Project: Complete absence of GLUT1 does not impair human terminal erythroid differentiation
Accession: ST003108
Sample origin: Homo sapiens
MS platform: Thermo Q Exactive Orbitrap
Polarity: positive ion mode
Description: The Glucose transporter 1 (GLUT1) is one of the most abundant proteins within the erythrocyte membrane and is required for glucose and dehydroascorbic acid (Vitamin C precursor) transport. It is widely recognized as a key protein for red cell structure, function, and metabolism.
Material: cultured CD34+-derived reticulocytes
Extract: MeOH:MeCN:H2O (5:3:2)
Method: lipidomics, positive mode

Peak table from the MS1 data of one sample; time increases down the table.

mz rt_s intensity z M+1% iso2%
261.149 240 3.5e4 - - -
467.243 240 3.4e4 - - -
255.123 240 3.3e4 - - -
278.160 240 3.2e4 - - -
241.107 240 3.2e4 - - -
454.235 240 3.0e4 - - -
424.363 240 2.8e4 - - -
434.238 240 2.7e4 - - -
314.147 240 2.6e4 - - -
355.285 240 2.6e4 - - -
394.180 241 6.9e4 - - -
376.232 241 5.0e4 - - -
348.202 241 4.9e4 - - -
213.112 241 4.6e4 - - -
661.357 241 4.2e4 - - -
410.326 241 3.3e4 - - -
394.243 241 3.1e4 - - -
498.249 241 2.7e4 - - -
208.133 241 2.4e4 - - -
527.320 243 1.1e5 1 23 -
215.128 243 5.2e4 - - -
306.155 243 3.5e4 - - -
734.389 243 3.3e4 - - -
241.222 243 2.6e4 - - -
679.367 243 2.3e4 - - -
364.196 243 2.3e4 - - -
415.211 244 4.7e4 - - -
209.113 244 4.0e4 - - -
167.070 244 3.2e4 - - -
249.149 244 2.9e4 - - -
240.123 244 2.6e4 - - -
329.159 244 2.5e4 - - -
508.291 244 2.4e4 - - -
163.075 245 6.9e4 - - -
131.163 245 6.0e4 - - -
223.097 245 4.3e4 - - -
243.123 245 3.1e4 - - -
189.091 245 2.9e4 - - -
394.347 245 2.6e4 - - -
360.208 246 8.3e4 - - -
155.107 246 6.2e4 - - -
479.284 246 2.7e4 - - -
248.035 248 3.7e4 - - -
177.091 248 3.7e4 - - -
570.456 248 2.5e4 - - -
285.298 249 1.4e5 - - -
156.158 249 7.5e4 - - -
153.091 249 7.3e4 - - -
235.169 249 4.8e4 - - -
201.112 249 4.7e4 - - -
136.084 249 4.5e4 - - -
237.148 249 4.4e4 - - -
186.993 249 4.0e4 - - -
299.149 249 3.4e4 - - -
271.154 249 3.3e4 - - -
244.154 249 3.2e4 - - -
459.285 249 3.1e4 - - -
281.138 249 3.0e4 - - -
376.187 249 2.9e4 - - -
245.138 249 2.8e4 - - -
762.457 249 2.8e4 - - -
357.191 249 2.7e4 - - -
147.117 249 2.6e4 - - -
259.154 249 2.5e4 - - -
512.415 249 2.5e4 - - -
151.097 249 2.5e4 - - -
531.272 249 2.4e4 - - -
601.487 249 2.3e4 - - -
155.047 249 2.2e4 - - -
234.134 250 2.7e4 - - -
321.206 250 2.5e4 - - -
181.086 252 4.4e4 - - -
171.065 252 3.5e4 - - -
273.133 252 2.6e4 - - -
341.175 253 1.0e5 - - -
161.096 253 8.9e4 - - -
139.075 253 7.7e4 - - -
221.117 253 4.9e4 - - -
242.139 253 3.2e4 - - -
235.133 253 3.1e4 - - -
468.390 253 3.1e4 - - -
332.170 253 3.1e4 - - -
151.075 253 3.0e4 - - -
233.154 253 2.9e4 - - -
229.107 253 2.8e4 - - -
293.211 253 2.8e4 - - -
133.101 253 2.7e4 - - -
211.169 253 2.5e4 - - -
207.102 253 2.3e4 - - -
378.217 254 1.1e5 - - -
175.112 254 4.9e4 - - -
165.091 254 4.9e4 - - -
284.186 254 4.8e4 - - -
274.165 254 4.8e4 - - -
197.154 254 3.9e4 - - -
295.227 254 3.6e4 - - -
230.139 254 3.5e4 - - -
253.216 254 3.5e4 - - -
195.186 254 3.1e4 - - -
175.985 254 2.9e4 - - -
226.144 254 2.8e4 - - -
182.118 254 2.8e4 - - -
308.185 254 2.7e4 - - -
132.143 254 2.5e4 - - -
209.109 254 2.4e4 - - -
212.165 254 2.4e4 - - -
283.175 254 2.3e4 - - -
702.399 256 4.1e4 - - -
176.983 256 2.7e4 - - -
300.180 257 2.1e4 - - -
285.206 258 2.3e4 - - -
457.199 259 5.3e4 - - -
269.138 259 3.8e4 - - -
424.363 259 2.9e4 - - -
453.224 259 2.8e4 - - -
231.159 259 2.7e4 - - -
295.190 261 3.5e4 - - -
210.113 261 2.7e4 - - -
329.160 261 2.3e4 - - -
202.092 262 7.5e4 - - -
136.112 262 6.5e4 - - -
135.084 262 5.7e4 - - -
490.316 262 5.2e4 - - -
170.165 262 4.4e4 - - -
311.185 262 4.2e4 - - -
281.175 262 3.9e4 - - -
151.112 262 3.6e4 - - -
257.168 262 3.3e4 - - -
499.246 262 3.2e4 - - -
245.056 262 3.1e4 - - -
441.188 262 3.0e4 - - -
316.175 262 3.0e4 - - -
159.042 262 2.9e4 - - -
199.180 262 2.8e4 - - -
414.269 262 2.7e4 - - -
277.180 262 2.6e4 - - -
208.133 262 2.6e4 - - -
155.047 262 2.6e4 - - -
309.227 262 2.6e4 - - -
165.127 262 2.6e4 - - -
388.233 262 2.5e4 - - -
216.028 262 2.5e4 - - -
259.154 262 2.2e4 - - -
137.096 263 7.8e4 - - -
251.047 263 4.1e4 - - -
181.170 263 3.9e4 - - -
285.242 263 3.4e4 - - -
299.185 263 2.8e4 - - -
383.221 263 2.7e4 - - -
283.190 263 2.7e4 - - -
362.217 265 3.9e4 - - -
277.285 265 2.7e4 - - -
314.147 265 2.6e4 - - -
506.082 265 2.6e4 - - -
479.284 265 2.6e4 - - -
294.206 265 2.5e4 - - -
239.201 265 2.4e4 - - -
401.196 265 2.4e4 - - -
220.170 266 4.1e4 - - -
505.083 266 3.8e4 - - -
198.113 266 2.6e4 - - -
132.133 266 2.3e4 - - -
196.133 267 5.1e4 - - -
219.138 267 4.5e4 - - -
159.117 267 3.4e4 - - -
292.175 267 3.2e4 - - -
213.185 267 2.8e4 - - -
183.078 269 7.3e4 - - -
325.201 269 5.1e4 - - -
218.010 269 4.4e4 - - -
207.138 269 4.0e4 - - -
218.943 269 2.7e4 - - -
188.128 269 2.5e4 - - -
187.096 270 3.5e4 - - -
379.130 270 3.5e4 - - -
252.131 270 2.7e4 - - -
366.976 270 2.6e4 - - -
546.955 270 2.5e4 - - -
225.196 271 8.8e4 - - -
169.122 271 4.0e4 - - -
302.196 271 3.2e4 - - -
287.149 271 3.0e4 - - -
346.186 271 2.9e4 - - -
173.081 271 2.1e4 - - -
193.006 273 1.4e5 - - -
228.020 273 1.2e5 - - -
208.118 273 7.1e4 - - -
267.159 273 6.9e4 - - -
231.068 273 5.6e4 - - -
223.133 273 5.5e4 - - -
262.150 273 5.3e4 - - -
269.175 273 4.7e4 - - -
297.170 273 4.2e4 - - -
182.190 273 3.8e4 - - -
448.254 273 3.0e4 - - -
168.158 273 2.9e4 - - -
416.155 273 2.8e4 - - -
265.216 273 2.8e4 - - -
404.228 273 2.7e4 - - -
151.097 273 2.7e4 - - -
